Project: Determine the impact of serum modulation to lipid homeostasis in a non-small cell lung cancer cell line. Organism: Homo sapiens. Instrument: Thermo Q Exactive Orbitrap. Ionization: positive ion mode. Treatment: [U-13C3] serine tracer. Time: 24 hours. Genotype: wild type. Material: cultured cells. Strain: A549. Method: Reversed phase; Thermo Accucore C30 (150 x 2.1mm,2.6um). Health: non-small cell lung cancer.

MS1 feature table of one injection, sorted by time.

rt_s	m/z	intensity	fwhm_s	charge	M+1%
1424	987.714	1.2e5	5	-	-
1424	311.163	9.8e4	18	-	-
1425	919.714	6.5e5	10	1	63
1425	625.517	2.4e5	9	1	52
1425	287.200	1.3e5	208	-	-
1425	988.716	1.3e5	5	-	-
1425	538.508	1.2e5	16	-	-
1425	518.496	9.6e4	11	-	-
1425	967.770	1.3e5	22	1	84
1425	530.311	1.0e5	185	-	-
1426	417.227	7.9e5	22	2	37
1426	1078.877	3.8e5	8	1	73
1426	1014.845	2.8e5	9	1	97
1426	388.393	1.8e5	877	-	-
1426	790.634	1.5e5	17	-	-
1426	910.255	1.4e5	35	-	-
1426	497.258	1.4e5	38	-	-
1426	1164.285	1.3e5	17	-	-
1426	275.258	1.2e5	299	-	-
1426	906.671	1.1e5	45	-	-
1426	603.533	4.9e5	11	-	-
1426	586.307	3.3e5	965	-	-
1426	878.797	1.9e5	15	-	-
1426	889.793	1.5e5	15	-	-
1426	301.179	1.2e5	100	-	-
1427	396.295	3.1e5	978	-	-
1427	928.772	1.6e5	22	-	-
1427	358.367	1.2e5	371	-	-
1427	425.310	9.8e4	13	-	-
1427	987.816	9.7e4	5	-	-
1428	988.831	5.7e5	9	1	75
1428	556.441	1.5e5	101	-	-
1428	911.683	1.4e5	11	-	-
1428	298.082	1.3e5	300	-	-
1428	357.066	1.2e5	149	-	-
1428	300.061	1.2e5	262	-	-
1428	938.702	1.1e5	11	-	-
1428	686.181	1.1e5	7	-	-
1428	290.159	9.2e4	3	-	-
1428	984.274	1.1e5	5	-	-
1428	1031.802	1.0e5	6	-	-
1429	855.730	7.9e5	12	1	26
1429	843.683	7.2e5	11	-	-
1429	941.755	2.8e5	8	1	71
1429	912.687	1.3e5	9	-	-
1429	999.289	1.3e5	4	-	-
1429	845.690	1.2e5	9	-	-
1429	760.462	1.1e5	14	-	-
1429	906.847	1.1e5	3	-	-
1429	925.268	9.1e4	24	-	-
1429	604.537	1.9e5	13	-	-
1429	902.758	1.4e5	20	-	-
1429	1314.312	1.3e5	10	-	-
1429	304.247	1.0e5	22	-	-
1429	896.296	1.0e5	38	-	-
1429	607.456	1.0e5	6	-	-
1429	369.427	9.2e4	24	-	-
1430	997.761	2.6e5	9	-	-
1430	881.776	2.4e5	12	-	-
1430	613.163	1.3e5	16	-	-
1430	804.488	1.0e5	18	-	-
1430	271.114	9.2e4	8	-	-
1430	844.687	4.3e5	10	-	-
1430	555.176	3.1e5	875	-	-
1430	1202.332	3.0e5	11	-	-
1430	788.573	1.5e5	18	-	-
1430	885.667	1.2e5	9	-	-
1430	1280.350	1.2e5	52	-	-
1430	1378.323	1.1e5	28	-	-
1430	689.691	1.0e5	8	-	-
1430	665.460	9.5e4	3	-	-
1431	523.471	7.8e5	9	1	33
1431	906.790	1.7e5	16	-	-
1431	915.741	1.2e5	6	-	-
1431	892.540	1.2e5	30	-	-
1431	763.414	1.1e5	35	-	-
1432	971.745	6.6e5	9	1	67
1432	578.521	4.3e5	11	-	-
1432	880.774	3.8e5	12	-	-
1432	855.761	2.1e5	7	-	-
1432	998.765	1.9e5	7	-	-
1432	998.288	1.1e5	23	-	-
1432	1040.862	9.5e4	5	-	-
1432	1203.333	6.9e5	7	2	86
1432	817.667	2.9e5	5	1	40
1432	1202.833	2.8e5	7	-	-
1432	552.506	2.4e5	10	-	-
1432	915.810	1.7e5	21	-	-
1432	918.759	1.6e5	29	-	-
1432	897.721	1.2e5	17	-	-
1432	848.515	1.2e5	25	-	-
1432	1206.832	1.1e5	4	2	107
1432	766.727	1.1e5	3	-	-
1433	1164.286	1.1e5	5	-	-
1433	854.759	3.0e5	6	-	-
1433	601.518	2.3e5	11	1	51
1433	964.715	9.8e4	15	-	-
1433	746.520	9.2e4	12	-	-
1434	895.714	6.1e5	17	1	58
1434	917.756	2.0e5	23	-	-
1434	541.290	1.4e5	130	-	-
1434	982.821	1.2e5	4	1	89
1434	1051.911	9.5e4	13	-	-
1435	551.503	6.1e5	10	-	-
1435	642.323	3.3e5	882	-	-
1435	926.268	9.4e4	7	-	-
1435	549.415	9.2e4	7	-	-
1436	882.750	1.0e5	12	-	-
1436	1132.311	1.3e5	9	-	-
1436	956.804	1.1e5	2	-	-
1437	1007.802	2.4e5	24	1	64
1437	732.598	1.2e5	5	-	-
1437	1250.299	9.4e4	14	-	-
1437	920.717	1.1e5	6	-	-
1438	249.184	1.0e5	9	-	-
1438	602.589	9.9e4	8	-	-
1440	518.496	9.1e4	11	-	-
1441	841.726	2.0e5	9	-	-
1441	1239.340	1.2e5	4	2	218
1442	958.820	1.8e5	8	1	69
1442	815.709	1.4e5	8	-	-
1442	970.789	9.9e4	12	-	-
1443	815.785	9.9e4	3	-	-
1443	943.770	2.4e5	15	-	-
1444	914.761	3.7e5	6	1	61
1444	594.550	2.6e5	6	1	39
1444	969.787	1.4e5	22	-	-
1445	892.827	5.3e5	6	-	-
1445	436.217	4.0e5	980	-	-
1445	944.774	2.0e5	10	1	42
1445	984.274	1.1e5	13	-	-
1445	299.079	1.0e5	4	-	-
1445	271.114	9.8e4	13	-	-
1445	337.074	9.1e4	14	-	-
1445	1059.833	1.0e5	5	1	82
1445	916.834	1.0e5	4	-	-
1445	398.149	9.2e4	14	-	-
1446	909.729	1.1e5	16	1	71
1446	917.835	1.0e5	4	-	-
1447	893.758	4.9e5	17	1	74
1447	1033.818	1.3e5	24	1	79
1447	908.805	9.3e4	5	-	-
1448	1206.332	1.1e5	4	-	-
1448	482.153	9.5e4	18	-	-
1449	589.518	1.8e5	9	-	-
1449	556.534	3.6e5	11	1	29
1449	883.715	2.4e5	9	1	60
1449	948.883	1.2e5	3	-	-
1449	615.450	9.7e4	8	-	-
1449	332.330	9.7e4	23	-	-
1450	990.847	6.6e5	16	1	62
1450	918.841	3.3e5	6	-	-
1450	882.789	3.2e5	14	1	71
1450	563.503	2.6e5	9	1	42
1450	856.774	2.6e5	7	1	56
1450	605.550	2.0e5	8	1	44
1450	896.296	1.1e5	17	-	-
1450	998.288	9.3e4	9	-	-
1451	971.744	7.6e5	7	1	71
1451	956.843	1.7e5	3	-	-
1451	620.564	1.4e5	6	-	-
1451	766.634	1.4e5	6	-	-
1451	269.069	1.3e5	295	-	-
1451	578.522	1.3e5	9	-	-
1451	984.834	1.3e5	5	1	77
1451	653.549	1.3e5	8	-	-
1451	845.750	1.2e5	5	-	-
1451	484.347	1.1e5	15	-	-
1451	538.508	9.9e4	37	-	-
1451	499.366	9.6e4	5	-	-
1451	940.777	2.3e5	6	1	73
1451	483.459	9.8e4	37	-	-
1452	841.726	6.9e5	9	1	67
1452	1276.351	2.6e5	10	2	134
1452	947.879	1.7e5	7	-	-
1452	806.759	1.6e5	21	-	-
1452	848.515	1.3e5	12	-	-
1452	419.315	9.4e4	2	-	-
1452	460.275	9.2e4	9	-	-
1452	712.602	2.4e5	7	1	49
1452	1016.863	2.0e5	10	1	76
1452	857.700	1.5e5	9	-	-
1452	638.626	9.4e4	25	-	-
1452	763.414	9.3e4	16	-	-
1453	947.745	5.2e5	9	1	71
1453	967.842	1.2e5	20	-	-
1453	804.488	9.9e4	19	-	-
1453	923.736	9.5e4	5	-	-
1453	788.573	9.4e4	6	-	-
1454	945.730	6.3e5	6	1	55
1454	1080.894	4.4e5	7	-	-
1454	579.534	2.0e5	7	-	-
1454	627.533	1.5e5	10	-	-
1454	399.250	1.4e5	664	-	-
1454	549.415	1.2e5	11	-	-
1454	516.292	1.1e5	37	-	-
1454	780.743	3.6e5	8	1	50
1454	815.710	3.1e5	6	-	-
1454	958.820	1.9e5	6	1	79
1454	982.821	1.3e5	6	-	-
